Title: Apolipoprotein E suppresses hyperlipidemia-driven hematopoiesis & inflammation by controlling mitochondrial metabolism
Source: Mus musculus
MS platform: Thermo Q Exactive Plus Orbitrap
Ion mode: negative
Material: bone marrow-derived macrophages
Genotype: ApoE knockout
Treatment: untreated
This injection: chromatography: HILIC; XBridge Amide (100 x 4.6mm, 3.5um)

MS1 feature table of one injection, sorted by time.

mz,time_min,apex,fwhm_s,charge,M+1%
99.0063,11.78,3.1e5,109,-,-
149.0090,11.78,2.6e5,12,-,-
277.0962,11.78,1.9e5,32,1,15
292.9460,11.78,3.6e4,19,-,-
215.0329,11.81,3.8e5,31,-,-
141.0770,11.81,2.8e5,12,-,-
124.0075,11.81,1.9e5,46,-,-
135.0201,11.81,1.8e5,45,-,-
274.9761,11.81,1.2e5,20,-,-
252.9940,11.81,1.2e5,19,-,-
104.0353,11.81,9.9e4,54,-,-
137.0278,11.81,5.1e4,22,-,-
462.1147,11.81,4.8e4,9,-,-
290.0802,11.81,3.5e4,27,-,-
219.5626,11.84,4.9e5,10,2,19
170.9913,11.84,3.7e5,22,-,-
141.0363,11.84,2.3e5,14,-,-
440.1329,11.84,1.7e5,10,-,-
558.0657,11.84,6.8e4,9,-,-
260.5642,11.84,6.7e4,12,-,-
141.0536,11.84,6.2e4,29,-,-
348.1338,11.84,5.9e4,20,-,-
146.9829,11.84,5.4e4,19,-,-
154.0371,11.84,3.9e4,17,-,-
225.0489,11.87,6.0e4,10,-,-
335.0129,11.87,4.2e4,12,-,-
304.1073,11.87,3.4e4,41,-,-
171.0065,11.90,9.0e5,14,-,-
118.0510,11.90,4.5e5,61,-,-
374.0767,11.90,3.3e5,10,-,-
389.1185,11.90,2.4e5,15,1,11
203.0673,11.90,1.9e5,12,-,-
253.0095,11.90,1.2e5,12,-,-
396.0590,11.90,1.1e5,10,-,-
356.9798,11.90,6.5e4,24,-,-
185.0570,11.90,4.7e4,9,-,-
365.0739,11.90,4.5e4,10,-,-
478.0617,11.90,3.8e4,7,-,-
193.0352,11.90,3.6e4,21,-,-
139.0232,11.90,3.4e4,38,-,-
91.0303,11.93,2.2e5,65,-,-
294.0832,11.93,2.0e5,14,-,-
170.0465,11.93,9.4e4,29,-,-
343.0916,11.93,5.2e4,7,-,-
213.0172,11.93,5.0e4,22,-,-
191.1079,11.93,4.9e4,46,-,-
239.1150,11.93,4.3e4,22,-,-
137.0246,11.93,4.3e4,50,-,-
376.0861,11.93,4.0e4,12,-,-
216.0363,11.93,3.3e4,26,-,-
140.9571,11.95,2.4e5,14,-,-
140.9991,11.95,1.7e5,52,-,-
122.0248,11.95,7.2e4,80,-,-
158.9947,11.95,5.9e4,29,-,-
204.0433,11.95,5.2e4,36,-,-
156.0435,11.95,4.3e4,17,-,-
189.0519,11.98,9.0e4,19,-,-
233.0780,11.98,7.0e4,10,-,-
121.9440,11.98,6.4e4,26,-,-
141.0413,11.98,6.0e4,36,-,-
168.9909,11.98,5.5e4,10,-,-
399.0291,11.98,5.2e4,36,-,-
141.0486,11.98,3.9e4,24,-,-
114.9206,11.98,3.9e4,56,-,-
192.9732,11.98,3.6e4,20,-,-
316.1153,12.01,3.0e5,14,1,13
119.9470,12.01,2.1e5,24,-,-
141.0370,12.01,2.1e5,10,-,-
171.0411,12.01,1.6e5,12,-,-
158.9116,12.01,1.5e5,103,-,-
211.0336,12.01,8.4e4,10,-,-
217.0486,12.01,8.3e4,26,-,-
429.0584,12.01,6.5e4,7,-,-
146.9656,12.01,6.1e4,27,-,-
140.8951,12.01,5.2e4,28,-,-
195.0512,12.01,4.2e4,41,-,-
292.1403,12.01,4.1e4,15,-,-
134.9756,12.01,3.4e4,7,-,-
83.0254,12.04,7.0e5,46,1,3
94.9251,12.04,1.5e5,45,-,-
387.1528,12.04,7.1e4,10,-,-
154.9952,12.04,6.8e4,24,-,-
310.9948,12.04,5.9e4,38,-,-
398.1189,12.04,5.7e4,9,-,-
312.9916,12.04,5.2e4,28,-,-
140.9804,12.04,4.7e4,40,-,-
184.0382,12.04,4.6e4,21,-,-
320.0479,12.04,4.4e4,35,-,-
346.1178,12.04,4.0e4,36,-,-
85.0047,12.07,1.3e5,149,-,-
135.0302,12.07,8.6e4,46,-,-
119.0308,12.07,6.8e4,22,-,-
413.0533,12.07,5.1e4,19,-,-
293.0286,12.10,9.5e5,36,-,-
295.0256,12.10,4.0e5,36,-,-
361.0552,12.10,1.5e5,38,1,22
114.9364,12.10,1.1e5,36,-,-
397.0318,12.10,6.7e4,36,-,-
418.0930,12.10,6.2e4,7,-,-
243.0459,12.10,6.0e4,46,-,-
